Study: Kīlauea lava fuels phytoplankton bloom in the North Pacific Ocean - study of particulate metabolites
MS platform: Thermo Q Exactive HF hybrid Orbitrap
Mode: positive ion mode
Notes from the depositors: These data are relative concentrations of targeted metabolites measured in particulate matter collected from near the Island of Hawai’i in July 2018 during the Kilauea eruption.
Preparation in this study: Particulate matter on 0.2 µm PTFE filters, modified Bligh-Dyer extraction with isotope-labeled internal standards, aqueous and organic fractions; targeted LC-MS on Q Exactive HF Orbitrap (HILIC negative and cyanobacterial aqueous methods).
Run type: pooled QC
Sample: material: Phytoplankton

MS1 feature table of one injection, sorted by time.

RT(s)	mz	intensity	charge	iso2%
700	124.041	6.1e4	-	-
700	94.546	1.6e5	-	-
701	95.050	7.9e4	-	-
702	323.883	9.7e4	-	-
702	188.563	1.2e5	-	-
703	256.263	2.8e5	1	-
703	199.988	5.0e5	-	-
703	284.295	4.3e4	-	-
704	124.041	5.9e4	-	-
705	95.050	7.1e4	-	-
705	448.291	3.5e4	-	-
705	90.009	3.2e4	-	-
705	102.042	4.6e4	-	-
705	122.558	3.6e4	-	-
706	94.546	1.4e5	-	-
706	169.009	5.3e4	-	-
706	442.244	3.3e4	-	-
706	504.311	5.2e4	-	-
706	131.035	3.4e4	-	-
706	111.021	4.3e5	-	-
706	459.253	4.7e4	-	-
706	507.426	4.5e4	-	-
707	251.047	5.4e4	-	-
707	476.279	3.1e5	-	-
707	441.242	1.9e5	1	-
707	95.050	8.9e4	-	-
707	481.235	6.5e4	-	-
707	94.546	1.3e5	-	-
707	102.092	8.2e4	-	-
707	524.452	5.2e4	-	-
707	102.026	4.9e4	-	-
707	141.983	4.1e4	-	-
708	199.988	4.6e5	-	-
708	477.282	7.5e4	-	-
708	218.157	3.4e4	-	-
708	222.620	5.3e4	-	-
709	188.563	1.2e5	-	-
709	124.041	5.4e4	-	-
709	131.035	3.7e4	-	-
709	94.546	1.2e5	-	-
710	95.050	7.8e4	-	-
711	156.991	1.4e5	-	-
711	102.092	8.8e4	-	-
711	111.538	4.8e4	-	-
712	199.988	4.5e5	1	-
712	222.620	4.4e4	-	-
712	102.301	3.3e4	-	-
712	144.533	3.2e4	-	-
712	103.956	2.4e5	-	-
712	188.563	1.2e5	-	-
712	358.368	7.0e4	-	-
713	209.077	6.3e4	-	-
714	197.020	6.3e4	-	-
714	111.522	4.3e4	-	-
715	420.332	7.6e5	1	3
715	171.138	2.9e5	1	-
715	215.980	2.6e5	1	-
715	403.305	2.5e5	1	-
715	156.991	1.2e5	-	-
715	448.363	5.6e4	-	-
715	409.314	4.9e4	-	-
715	340.321	8.0e4	-	-
715	102.301	3.2e4	-	-
716	105.045	1.0e5	-	-
716	93.045	3.1e4	-	-
716	131.035	4.4e4	-	-
717	282.279	2.4e5	1	-
718	156.991	1.1e5	-	-
718	111.538	4.1e4	-	-
718	115.059	3.1e4	-	-
718	199.988	4.5e5	-	-
718	111.021	4.0e5	-	-
719	95.050	8.1e4	-	-
719	222.618	5.2e4	-	-
719	222.620	4.3e4	-	-
720	565.467	3.0e4	-	-
720	582.494	4.3e4	-	-
721	183.988	3.0e4	-	-
722	111.021	8.2e5	-	-
722	123.041	7.5e5	1	-
722	131.534	6.7e5	-	-
722	156.991	2.7e5	-	-
722	95.044	2.5e5	-	-
722	132.531	2.0e5	-	-
722	182.033	1.9e5	-	-
722	94.546	1.8e5	-	-
722	132.035	6.6e4	-	-
722	113.017	6.3e4	-	-
722	108.023	5.7e4	-	-
722	111.522	5.1e4	-	-
722	141.006	3.8e4	-	-
722	174.957	3.1e4	-	-
722	90.507	3.1e4	-	-
723	199.988	5.5e5	1	-
723	170.469	8.1e4	-	-
723	190.983	5.2e4	-	-
723	133.530	3.5e4	-	-
723	188.563	1.3e5	-	-
723	95.050	9.2e4	-	-
723	209.077	6.3e4	-	-
723	146.519	4.2e4	-	-
723	103.034	4.1e4	-	-
724	111.021	4.5e5	-	-
724	102.092	9.4e4	-	-
724	102.042	4.0e4	-	-
724	130.522	1.1e5	-	-
724	222.620	4.7e4	-	-
725	95.050	8.0e4	-	-
726	102.042	3.5e4	-	-
727	111.538	4.4e4	-	-
727	443.268	7.0e4	-	-
727	267.268	3.4e4	-	-
727	491.198	3.3e4	-	-
728	260.675	2.6e5	2	-
728	359.315	2.4e5	1	-
728	240.161	1.6e5	2	-
728	341.305	1.1e5	1	-
728	486.242	4.1e4	-	-
728	376.342	4.0e4	-	-
728	381.297	3.2e4	-	-
728	102.092	9.2e4	-	-
729	199.988	4.0e5	-	-
729	188.563	9.9e4	-	-
729	102.043	3.7e4	-	-
730	111.538	3.4e4	-	-
730	356.316	3.5e4	-	-
731	156.991	1.1e5	-	-
731	131.035	3.8e4	-	-
731	111.538	3.6e4	-	-
732	124.041	6.0e4	-	-
732	97.515	3.4e4	-	-
732	144.968	3.7e4	-	-
733	428.337	5.8e4	-	-
733	309.326	3.1e4	-	-
733	95.050	7.1e4	-	-
733	197.020	5.4e4	-	-
734	102.092	1.0e5	-	-
734	354.337	3.4e4	-	-
734	94.546	1.2e5	-	-
734	156.991	1.1e5	-	-
734	111.538	3.8e4	-	-
734	199.988	4.5e5	-	-
734	199.014	1.5e5	-	-
734	124.041	5.1e4	-	-
736	222.620	4.2e4	-	-
736	407.213	4.1e4	-	-
738	188.563	8.8e4	-	-
738	111.522	4.5e4	-	-
738	222.620	4.6e4	-	-
739	94.546	1.3e5	-	-
739	156.991	1.2e5	-	-
739	188.563	9.6e4	-	-
739	124.041	6.0e4	-	-
739	133.530	3.3e4	-	-
740	359.745	3.3e4	-	-
740	111.538	3.5e4	-	-
740	169.009	3.1e4	-	-
741	199.988	4.1e5	-	-
741	102.026	4.6e4	-	-
741	129.536	3.2e4	-	-
742	103.956	2.3e5	-	-
742	102.092	9.0e4	-	-
742	156.991	1.1e5	-	-
743	284.295	2.8e5	1	-
743	103.956	2.2e5	-	-
743	111.522	4.7e4	-	-
744	144.533	3.0e4	-	-
745	111.021	5.6e5	-	-
745	291.933	3.2e4	-	-
745	102.092	9.0e4	-	-
745	102.042	4.6e4	-	-
745	144.996	3.4e4	-	-
745	199.988	4.0e5	-	-
745	103.956	2.4e5	-	-
746	156.991	1.4e5	-	-
746	95.050	6.6e4	-	-
746	169.009	3.9e4	-	-
746	113.518	3.7e4	-	-
746	214.986	5.7e4	-	-
747	199.988	3.8e5	-	-
748	131.035	4.7e4	-	-
748	111.538	3.5e4	-	-
748	94.546	1.2e5	-	-
748	222.619	5.0e4	-	-
749	103.956	2.3e5	-	-
749	188.563	9.8e4	-	-
750	156.991	1.2e5	-	-
751	95.050	6.6e4	-	-
751	199.988	3.9e5	1	-
751	111.538	3.9e4	-	-
752	143.060	2.8e5	-	-
752	122.558	3.5e4	-	-
752	310.310	3.6e4	-	-
753	102.092	9.3e4	-	-
753	197.020	5.6e4	-	-
753	131.035	3.9e4	-	-
754	214.986	5.4e4	-	-
754	199.988	3.7e5	1	-
754	95.050	5.6e4	-	-
754	111.522	4.0e4	-	-
